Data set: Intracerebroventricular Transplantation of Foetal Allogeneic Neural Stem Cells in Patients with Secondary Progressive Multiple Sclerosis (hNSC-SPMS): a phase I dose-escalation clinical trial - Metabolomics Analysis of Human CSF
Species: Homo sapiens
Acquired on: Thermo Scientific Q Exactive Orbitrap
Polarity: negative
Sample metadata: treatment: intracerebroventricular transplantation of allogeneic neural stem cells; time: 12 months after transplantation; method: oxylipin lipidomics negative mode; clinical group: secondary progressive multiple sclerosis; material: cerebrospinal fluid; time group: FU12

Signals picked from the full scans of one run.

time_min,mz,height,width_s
4.12,315.0215,9.4e4,3
4.12,375.0416,9.0e4,3
4.12,247.1701,8.0e4,2
4.12,367.0138,4.4e4,3
4.12,307.1893,2.9e4,3
4.12,302.0054,2.1e4,4
4.12,285.2072,1.6e5,3
4.13,566.2356,1.6e5,2
4.13,391.2854,8.9e4,2
4.13,422.3277,5.5e4,2
4.13,329.0734,4.2e4,4
4.13,556.2069,2.3e4,2
4.14,315.2540,6.5e4,4
4.14,525.0412,5.3e4,2
4.14,343.1701,4.2e4,2
4.14,229.1805,4.1e4,4
4.14,434.9907,2.9e4,3
4.14,300.2180,4.1e4,4
4.14,431.3174,3.4e4,3
4.15,393.1509,7.1e4,2
4.15,315.1345,4.0e4,2
4.15,387.1339,2.7e4,2
4.15,317.1064,2.6e4,4
4.15,283.2281,2.3e4,19
4.16,429.3009,3.1e5,2
4.16,475.3065,9.1e4,2
4.16,277.1445,9.0e4,3
4.16,497.2888,5.5e4,2
4.16,311.0630,4.9e4,6
4.16,465.2773,2.3e4,2
4.16,303.9886,4.6e4,20
4.16,127.0382,2.3e4,18
4.16,575.0703,2.2e4,3
4.17,499.0720,3.6e4,2
4.18,387.2390,6.3e4,3
4.18,380.9970,2.5e4,2
4.18,513.0592,3.2e5,2
4.18,423.0094,2.3e5,2
4.18,304.9643,2.2e5,2
4.18,232.9243,1.0e5,2
4.18,495.0489,9.5e4,2
4.18,557.0854,7.4e4,2
4.18,627.0368,7.0e4,2
4.18,512.9783,6.2e4,2
4.18,350.9698,5.6e4,2
4.18,507.0277,4.8e4,3
4.18,313.1814,4.8e4,2
4.18,434.9623,4.8e4,2
4.18,347.0113,3.9e4,2
4.18,284.9743,3.8e4,2
4.18,274.9719,3.8e4,2
4.18,305.9635,3.7e4,2
4.18,530.0496,3.4e4,2
4.18,306.9607,3.1e4,2
4.18,453.0370,2.7e4,2
4.18,517.0311,2.5e4,2
4.18,489.0173,2.4e4,2
4.18,467.0535,2.2e4,2
4.18,173.0297,2.1e4,20
4.18,436.9590,2.1e4,2
4.19,307.1587,9.4e4,2
4.20,289.9368,4.7e4,20
4.20,385.3075,2.9e4,2
4.21,271.2280,1.2e5,9
4.21,795.3755,3.1e4,3
4.22,292.9953,2.3e4,3
4.23,301.0232,3.2e5,3
4.23,425.0534,2.1e5,3
4.23,435.0819,7.7e4,3
4.23,226.9866,7.1e4,2
4.23,367.0139,4.6e4,2
4.23,302.0228,4.2e4,3
4.23,479.1083,3.2e4,3
4.23,558.0173,2.1e4,3
4.23,333.1362,3.0e5,3
4.23,223.3758,1.8e5,3
4.23,222.6782,1.5e5,2
4.23,349.0553,9.5e4,3
4.23,283.0859,9.2e4,2
4.23,291.0160,7.7e4,2
4.23,500.0727,7.4e4,2
4.23,233.0280,5.2e4,2
4.23,265.5989,3.5e4,1
4.23,325.1037,2.9e4,3
4.23,595.1211,2.7e4,21
4.23,439.0535,2.7e4,2
4.23,269.0343,2.5e4,3
4.23,223.6763,2.3e4,2
4.24,222.6830,1.2e5,3
4.24,323.1065,7.3e4,2
4.24,381.0536,2.9e4,3
4.24,401.1226,2.6e4,3
4.24,377.1616,2.5e4,2
4.24,365.0733,2.1e4,3
4.25,383.2416,1.6e5,3
4.25,343.1702,1.4e5,2
4.25,365.1404,8.5e4,6
4.25,243.1966,3.9e4,7
4.25,319.1223,2.6e4,7
4.25,451.2293,2.4e4,2
